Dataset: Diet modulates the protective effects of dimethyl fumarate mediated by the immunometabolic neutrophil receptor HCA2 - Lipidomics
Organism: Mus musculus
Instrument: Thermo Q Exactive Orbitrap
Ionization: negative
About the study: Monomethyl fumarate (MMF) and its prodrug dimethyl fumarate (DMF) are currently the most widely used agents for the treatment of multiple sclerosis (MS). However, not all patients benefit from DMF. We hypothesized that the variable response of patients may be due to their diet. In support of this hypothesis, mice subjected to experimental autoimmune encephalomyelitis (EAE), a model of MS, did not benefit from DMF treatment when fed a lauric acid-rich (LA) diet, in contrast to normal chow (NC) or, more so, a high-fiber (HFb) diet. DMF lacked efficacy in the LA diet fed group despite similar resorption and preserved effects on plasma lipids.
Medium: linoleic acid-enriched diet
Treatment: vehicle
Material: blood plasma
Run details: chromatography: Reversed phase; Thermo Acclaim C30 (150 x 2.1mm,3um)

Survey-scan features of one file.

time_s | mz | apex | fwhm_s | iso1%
290 | 562.389 | 2.6e5 | 11 | 33
290 | 731.461 | 2.4e5 | 11 | 48
290 | 870.400 | 2.2e5 | 9 | 40
290 | 938.388 | 1.7e5 | 9 | 42
290 | 1006.375 | 1.6e5 | 9 | 39
290 | 799.449 | 1.5e5 | 11 | 50
290 | 867.437 | 1.3e5 | 11 | 39
290 | 701.528 | 1.2e5 | 7 | 42
290 | 1074.363 | 1.0e5 | 9 | 49
290 | 311.296 | 9.7e4 | 11 | -
290 | 1003.413 | 8.7e4 | 11 | 44
290 | 734.505 | 8.4e4 | 14 | 71
290 | 1142.350 | 5.8e4 | 9 | 41
290 | 1071.399 | 5.7e4 | 9 | 39
290 | 669.446 | 5.0e4 | 7 | -
290 | 1476.773 | 4.6e4 | 13 | 77
293 | 1233.698 | 2.3e5 | 10 | 69
293 | 1087.642 | 5.7e4 | 8 | -
293 | 1188.696 | 5.2e4 | 7 | -
293 | 1301.686 | 5.0e4 | 7 | -
295 | 689.489 | 6.3e5 | 10 | 42
295 | 629.467 | 4.4e5 | 13 | -
295 | 958.571 | 2.2e5 | 8 | -
295 | 757.477 | 9.8e4 | 8 | 44
295 | 1041.635 | 9.1e4 | 9 | -
295 | 1460.774 | 8.9e4 | 9 | 83
295 | 961.440 | 4.4e4 | 8 | -
298 | 1382.703 | 2.2e5 | 6 | -
298 | 603.391 | 1.3e5 | 8 | -
298 | 447.347 | 1.1e5 | 40 | -
299 | 577.318 | 8.2e5 | 14 | 36
299 | 987.620 | 2.1e5 | 10 | 92
299 | 645.306 | 2.0e5 | 14 | -
299 | 806.246 | 1.4e5 | 16 | -
299 | 659.238 | 1.4e5 | 14 | -
299 | 1147.531 | 1.2e5 | 8 | -
299 | 378.153 | 1.2e5 | 13 | -
299 | 731.238 | 1.1e5 | 11 | -
299 | 449.364 | 1.0e5 | 16 | -
299 | 799.225 | 9.7e4 | 14 | -
299 | 753.229 | 6.9e4 | 12 | -
299 | 615.295 | 5.4e4 | 14 | -
301 | 1419.908 | 1.0e6 | 8 | 126
301 | 1509.877 | 1.0e6 | 8 | 80
301 | 1157.560 | 9.6e5 | 11 | 60
301 | 1930.178 | 8.4e5 | 8 | 136
301 | 1577.865 | 5.7e5 | 8 | 109
301 | 1225.546 | 5.3e5 | 11 | 56
301 | 491.319 | 4.6e5 | 11 | 31
301 | 832.290 | 4.0e5 | 11 | 53
301 | 425.364 | 3.9e5 | 13 | 40
301 | 1011.557 | 3.4e5 | 8 | 43
301 | 595.262 | 3.2e5 | 13 | 29
301 | 1645.852 | 3.1e5 | 8 | 99
301 | 2067.156 | 2.6e5 | 8 | -
301 | 1133.598 | 2.3e5 | 11 | -
301 | 1038.574 | 2.0e5 | 8 | 66
301 | 1201.585 | 2.0e5 | 8 | 57
301 | 1298.599 | 2.0e5 | 8 | 73
301 | 1320.581 | 2.0e5 | 8 | 107
301 | 900.276 | 1.8e5 | 11 | 36
301 | 652.238 | 1.7e5 | 8 | -
301 | 663.250 | 1.6e5 | 13 | -
301 | 465.036 | 1.6e5 | 11 | -
301 | 1148.534 | 1.4e5 | 8 | -
301 | 1713.841 | 1.3e5 | 8 | -
301 | 407.353 | 1.2e5 | 13 | -
301 | 781.281 | 1.2e5 | 14 | -
301 | 341.999 | 1.1e5 | 13 | -
301 | 1103.587 | 1.1e5 | 10 | 65
301 | 300.005 | 1.1e5 | 13 | -
301 | 547.307 | 1.0e5 | 11 | -
301 | 1111.638 | 9.6e4 | 15 | -
301 | 1174.544 | 8.4e4 | 11 | -
301 | 648.425 | 8.3e4 | 8 | -
301 | 618.269 | 8.1e4 | 9 | -
303 | 737.255 | 6.8e5 | 14 | 35
303 | 523.263 | 6.7e5 | 14 | 34
303 | 1231.680 | 5.3e5 | 9 | -
303 | 1079.545 | 2.5e5 | 11 | 53
303 | 591.250 | 2.0e5 | 12 | -
303 | 1185.675 | 1.9e5 | 8 | -
303 | 1361.521 | 1.8e5 | 11 | -
303 | 1171.576 | 1.6e5 | 8 | -
303 | 713.294 | 1.5e5 | 12 | -
303 | 776.453 | 1.4e5 | 8 | -
303 | 968.264 | 1.3e5 | 13 | -
303 | 781.469 | 1.2e5 | 11 | -
303 | 487.378 | 8.4e4 | 13 | -
303 | 720.520 | 8.1e4 | 28 | -
303 | 887.245 | 7.6e4 | 16 | -
303 | 1265.982 | 6.7e4 | 14 | -
306 | 805.242 | 4.3e5 | 16 | -
306 | 1293.535 | 2.8e5 | 12 | 77
306 | 873.230 | 2.5e5 | 16 | -
306 | 727.226 | 2.0e5 | 14 | 39
306 | 1009.206 | 1.7e5 | 14 | -
306 | 647.270 | 1.5e5 | 12 | -
306 | 795.213 | 1.1e5 | 14 | -
306 | 819.259 | 9.9e4 | 12 | -
